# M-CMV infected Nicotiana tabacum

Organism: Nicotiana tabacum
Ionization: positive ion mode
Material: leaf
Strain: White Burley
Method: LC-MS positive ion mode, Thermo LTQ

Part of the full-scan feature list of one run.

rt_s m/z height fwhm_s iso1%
50 701.4 4.4e4 3 -
50 123.1 2.7e4 4 -
50 218.2 2.0e4 3 -
50 168.1 7.9e4 4 -
50 246.2 2.0e4 4 -
51 264.3 3.5e4 2 -
51 306.2 2.1e4 2 -
51 379.9 2.0e4 3 24
52 272.2 7.1e4 2 19
52 182.0 5.6e4 4 -
52 354.1 3.1e4 3 20
52 248.0 3.0e4 5 -
52 247.4 2.9e4 3 -
52 190.1 2.3e4 3 -
52 278.3 1.7e4 3 -
52 356.2 1.6e4 3 -
52 177.1 1.5e4 6 -
52 256.1 8.4e4 2 15
52 293.2 8.2e4 4 21
52 267.2 5.1e4 2 -
52 206.2 4.2e4 4 -
52 245.2 2.6e4 2 -
52 391.2 1.7e4 18 -
52 500.0 1.4e4 2 30
53 249.1 5.3e4 2 -
53 203.1 3.3e4 2 -
53 236.2 2.4e4 2 -
53 250.1 1.6e4 3 -
53 158.2 1.4e4 6 -
53 167.1 4.7e4 7 -
53 157.1 3.3e4 4 -
53 192.1 2.9e4 4 -
53 166.2 2.5e4 2 -
53 436.8 2.1e4 3 -
54 340.1 3.9e4 4 -
54 369.0 6.5e4 2 19
54 209.0 2.9e4 3 -
54 132.1 5.4e4 2 -
54 413.9 3.1e4 2 19
54 624.2 1.9e4 3 15
55 610.1 2.5e4 2 23
55 220.1 1.7e4 2 -
55 200.2 2.8e4 2 -
55 217.2 2.3e4 5 -
55 522.0 1.6e4 2 25
56 464.1 2.0e4 2 32
56 303.1 5.9e4 2 -
56 341.3 2.4e4 3 -
56 395.2 6.4e4 2 -
56 269.1 3.8e4 2 -
56 212.1 3.7e4 2 -
57 396.0 4.4e4 2 21
57 488.2 1.5e4 2 30
57 235.0 5.6e4 2 -
57 191.0 2.7e4 2 -
57 234.2 2.3e4 2 -
58 162.3 2.9e4 3 -
58 220.1 4.8e4 2 -
58 300.2 1.9e4 3 20
58 233.1 1.9e4 4 -
59 446.2 3.5e4 2 20
59 242.9 3.4e4 4 -
59 484.3 4.8e4 2 16
59 219.2 4.4e4 3 -
59 174.1 3.8e4 4 -
59 86.1 2.7e4 2 -
59 208.1 2.1e4 4 -
59 218.2 1.7e4 3 -
60 217.2 4.3e4 2 -
60 346.1 2.4e4 2 15
62 189.1 5.1e4 3 -
62 192.1 3.9e4 2 -
62 194.1 1.7e4 2 -
63 238.2 2.4e4 4 25
63 196.0 1.4e4 9 -
64 427.1 4.6e4 2 18
64 222.0 1.9e4 2 -
65 243.0 2.0e4 2 -
65 447.9 2.4e4 3 -
66 130.1 7.2e4 2 -
66 240.2 6.9e4 2 -
66 284.2 1.5e4 2 -
66 142.1 3.0e4 2 -
66 661.7 4.3e4 2 -
66 402.8 3.8e4 3 -
66 228.0 2.1e4 2 -
67 107.1 3.9e4 2 -
67 510.0 3.8e4 2 28
67 263.2 3.3e4 2 -
67 175.1 2.2e4 2 -
67 402.3 1.9e4 4 -
67 607.9 1.4e4 2 -
67 415.0 8.2e4 2 25
67 430.9 3.9e4 3 20
67 662.3 1.9e4 3 -
67 302.0 1.8e4 2 -
68 206.2 8.2e4 7 -
68 215.2 4.7e4 2 -
68 114.1 4.2e4 2 -
69 229.3 2.8e4 2 26
69 344.3 2.2e4 1 -
69 226.1 3.9e4 2 -
69 286.2 3.3e4 3 -
69 624.2 2.9e4 2 34
69 247.1 1.7e4 4 -
69 231.2 1.4e4 3 -
70 106.1 4.6e4 2 -
70 314.2 2.6e4 2 26
70 308.2 2.3e4 2 -
70 190.1 2.2e4 4 -
70 360.3 1.5e4 4 -
70 323.6 5.9e4 3 -
70 361.0 5.7e4 2 -
70 235.9 3.8e4 2 -
70 589.1 3.8e4 1 33
70 423.1 2.6e4 1 -
70 362.4 1.4e4 3 -
71 123.1 3.2e4 2 -
71 235.2 2.4e4 4 -
72 360.8 2.9e4 2 -
72 515.4 6.4e4 1 -
73 355.0 4.1e4 2 -
73 238.9 3.7e4 5 -
73 436.1 2.6e4 3 -
73 600.1 1.7e4 2 53
73 874.7 2.7e4 2 36
73 238.2 1.4e4 5 -
73 401.6 7.9e4 3 -
73 354.7 6.8e4 2 -
73 441.1 5.0e4 5 30
74 94.0 2.0e4 6 -
74 536.0 2.0e4 2 -
74 362.0 1.8e4 2 -
75 110.9 2.6e4 6 -
75 144.1 6.6e4 2 -
75 401.1 4.7e4 4 -
75 406.9 4.5e4 6 -
75 450.0 2.3e4 2 -
75 190.2 2.0e4 4 -
75 138.1 1.7e4 2 -
75 354.0 7.5e4 1 -
75 522.1 3.9e4 3 42
75 170.1 3.3e4 4 -
75 160.2 3.0e4 3 -
75 158.4 1.8e4 7 -
75 630.7 1.8e4 3 46
75 364.0 1.7e4 4 -
75 400.0 1.5e4 2 -
76 352.3 2.9e4 2 -
76 175.1 2.2e4 3 -
76 630.8 2.0e4 4 44
76 224.9 6.8e4 3 -
77 224.2 5.5e4 6 -
77 316.1 4.9e4 2 -
77 223.1 3.9e4 7 -
77 615.1 1.5e4 3 -
77 237.1 1.9e4 2 -
77 214.5 1.8e4 4 -
77 227.1 2.8e4 3 -
77 344.2 2.2e4 2 -
78 324.0 4.7e4 4 34
78 118.1 5.2e4 4 -
78 185.1 3.0e4 7 -
78 245.1 2.2e4 3 -
79 234.0 3.6e4 2 -
79 107.0 4.1e4 3 -
79 366.1 1.7e4 2 -
79 233.3 1.5e4 2 -
79 206.1 5.1e4 3 -
79 322.0 3.8e4 2 -
79 290.1 3.2e4 2 -
79 148.1 3.1e4 4 -
79 288.2 2.4e4 2 -
79 289.3 1.5e4 2 -
80 259.1 6.8e4 2 26
80 221.2 5.5e4 2 -
80 214.0 4.3e4 3 -
80 611.3 2.6e4 2 32
80 241.2 2.4e4 11 -
80 146.2 2.0e4 4 -
80 410.9 1.8e4 2 34
80 214.3 4.1e4 2 -
80 274.1 3.3e4 3 -
80 149.1 3.1e4 20 -
80 341.1 1.7e4 1 -
81 314.9 3.7e4 2 19
81 378.0 7.9e4 2 15
81 249.2 4.9e4 2 23
81 275.1 2.0e4 2 -
81 477.1 2.0e4 2 36
81 330.0 1.8e4 2 -
81 416.1 6.0e4 2 20
81 319.2 4.8e4 1 21
81 121.1 4.3e4 2 -
81 464.2 2.0e4 2 33
81 318.2 1.9e4 2 -
82 497.4 3.2e4 1 -
82 318.4 2.2e4 4 -
82 82.8 1.9e4 11 -
82 373.9 4.5e4 3 -
82 362.5 3.9e4 2 -
82 142.2 2.6e4 2 -
82 357.3 2.5e4 2 -
82 375.2 2.1e4 3 -
82 300.3 1.5e4 7 -
83 430.0 4.9e4 2 21
83 190.1 2.9e4 2 -
83 429.0 7.1e4 2 -
83 267.1 6.9e4 2 -
83 551.0 6.2e4 2 -
83 113.1 4.5e4 2 -
83 542.2 3.2e4 2 34
83 206.1 2.9e4 2 -
83 733.9 2.9e4 2 -
83 177.1 2.8e4 3 -
83 262.1 2.5e4 2 -
83 453.9 2.0e4 2 37
83 511.0 1.9e4 2 -
83 174.1 1.8e4 6 -
84 390.9 1.6e4 4 -
84 248.1 1.5e4 4 -
84 96.1 5.2e4 13 -
84 193.1 5.1e4 3 -
84 176.1 4.4e4 2 -
84 236.2 3.4e4 2 -
84 441.0 2.9e4 3 35
84 260.2 2.3e4 3 -
84 85.1 1.7e4 9 -
84 201.1 1.5e4 12 -
84 129.1 1.4e4 9 -
84 214.1 2.8e4 2 -
84 278.5 2.1e4 3 -
85 330.2 7.0e4 2 18
85 261.2 3.6e4 3 -
85 197.1 2.0e4 8 -
85 322.2 4.5e4 2 34
85 151.0 4.4e4 4 -
85 353.7 3.1e4 2 18
85 391.2 2.9e4 5 -
85 684.2 2.7e4 3 25
85 141.1 2.4e4 3 -
85 343.2 1.8e4 2 -
85 314.2 1.6e4 4 -
85 219.2 1.5e4 3 -
85 175.1 1.4e4 4 -
86 217.1 2.6e4 7 -
86 497.4 1.9e4 2 42
86 150.1 1.8e4 20 -
86 168.1 6.3e4 3 -
86 221.1 2.9e4 2 -
87 226.1 5.6e4 2 22
87 218.1 3.1e4 2 -
87 389.5 2.4e4 3 -
87 344.2 2.3e4 2 -
87 188.0 6.5e4 3 -
87 286.2 1.9e4 3 -
87 291.2 1.8e4 2 -
88 319.1 5.5e4 2 18
88 228.2 3.6e4 2 -
88 262.3 2.6e4 2 -
88 318.3 1.5e4 3 -
88 176.0 6.5e4 2 -
88 410.0 4.9e4 3 23
88 214.2 3.1e4 2 -
88 324.0 2.6e4 4 -
88 322.2 2.6e4 2 -
88 306.2 2.4e4 2 -
88 95.7 3.1e4 3 -
88 288.2 1.9e4 3 -
89 166.1 4.7e4 3 -
89 195.9 3.9e4 7 -
89 105.1 2.1e4 20 -
89 239.2 1.6e4 2 -
90 284.2 2.8e4 2 -
90 289.2 1.4e4 3 -
91 326.8 4.4e4 2 -
91 401.2 2.1e4 1 -
91 297.1 2.0e4 2 -
91 412.4 1.9e4 3 -
91 421.3 1.6e4 3 -
91 445.2 1.5e4 2 -
91 413.0 7.4e4 3 24
91 89.1 4.8e4 3 -
91 157.1 4.2e4 3 -
91 252.2 3.2e4 2 -
91 587.0 2.4e4 3 45
91 207.2 1.8e4 3 -
91 524.8 1.5e4 3 -
91 86.1 2.5e4 2 -
91 409.5 2.0e4 3 -
91 327.3 2.0e4 3 -
91 292.4 1.8e4 2 -
92 475.5 2.0e4 2 31
92 154.1 1.9e4 2 -
92 410.0 4.0e4 3 -
92 346.2 2.4e4 2 -
92 337.3 2.1e4 2 -
93 111.1 1.5e4 5 -
93 331.3 1.4e4 5 -
93 229.2 2.3e4 2 -
93 300.2 2.1e4 4 -
93 446.1 4.4e4 2 37
93 552.4 3.3e4 2 28
93 436.1 2.7e4 1 -
93 451.0 2.1e4 2 29
93 445.3 1.8e4 2 -
93 224.1 1.8e4 7 -
93 314.2 1.5e4 3 -
94 269.0 3.7e4 2 -
94 680.0 2.2e4 1 -
94 375.4 2.1e4 2 -
94 197.4 1.9e4 4 -
94 302.2 2.0e4 2 -
95 254.2 1.5e4 2 -
95 256.3 2.3e4 2 -
96 304.1 5.7e4 8 -
96 152.1 3.5e4 3 -
96 294.2 2.3e4 4 -
96 189.1 2.3e4 2 -
96 146.1 3.0e4 2 -
96 257.2 2.0e4 3 -
96 361.3 1.7e4 2 -
96 134.1 1.6e4 7 -
97 91.0 2.3e4 8 -
97 303.5 1.8e4 6 -
97 204.1 4.3e4 9 -
97 203.1 3.0e4 4 -
97 172.2 2.7e4 3 -
97 162.2 2.7e4 5 -
97 328.2 2.1e4 2 -
97 240.2 1.9e4 2 -
97 322.3 1.8e4 2 -
97 242.1 1.7e4 4 -
97 268.2 1.7e4 2 -
97 305.2 1.5e4 9 -
97 474.4 8.4e4 2 28
97 238.3 4.2e4 3 22
97 174.1 2.3e4 3 -
97 234.1 1.9e4 9 -
97 366.2 1.9e4 2 -
98 375.3 1.8e4 2 -
98 249.1 3.8e4 2 -
99 374.3 3.7e4 2 -
99 221.1 3.3e4 2 -
99 230.1 1.7e4 2 -
99 222.2 1.5e4 3 -
99 223.2 1.5e4 7 -
100 267.2 2.5e4 2 -
100 371.3 1.8e4 3 -
100 261.2 1.7e4 2 -
100 211.0 5.8e4 2 24
100 160.2 3.1e4 8 -
100 340.2 2.3e4 2 26
100 213.0 2.1e4 3 -
101 322.4 5.1e4 2 35
101 292.2 3.7e4 2 23
101 320.1 3.1e4 1 34
101 270.2 2.4e4 2 -
101 100.0 2.0e4 2 -
102 366.2 4.5e4 7 27
102 148.0 3.4e4 5 -
102 190.1 3.2e4 2 -
102 328.3 2.7e4 2 -
102 307.2 2.5e4 2 -
102 365.5 1.5e4 4 -
102 326.1 3.8e4 2 30
102 217.1 2.1e4 13 -
102 284.2 1.6e4 2 -
102 396.4 1.5e4 9 -
103 168.1 8.0e4 2 -
103 494.7 4.9e4 2 -
103 238.2 3.8e4 2 -
103 162.2 2.1e4 15 -
103 269.1 1.6e4 2 -
103 495.1 1.8e4 3 -
104 538.3 8.2e4 2 20
104 358.2 3.4e4 2 27
104 206.1 2.1e4 8 -
104 413.4 1.9e4 2 25
104 179.2 1.7e4 4 -
104 443.3 3.3e4 2 29
104 200.1 2.6e4 11 -
104 134.1 2.2e4 4 -
105 282.2 5.0e4 3 21
105 281.2 2.6e4 2 -
105 485.6 1.6e4 2 -
105 258.2 1.5e4 6 -
105 392.2 2.4e4 2 -
105 182.1 2.2e4 13 -
105 303.5 1.7e4 4 -
106 209.2 3.5e4 3 -
106 287.1 2.4e4 18 -
106 321.3 2.1e4 2 -
106 262.1 2.0e4 2 -
106 290.2 1.9e4 3 -
106 275.2 2.0e4 2 -
107 318.1 4.1e4 3 -
107 184.1 3.0e4 11 -
107 286.3 2.6e4 6 -
107 236.1 1.6e4 4 -
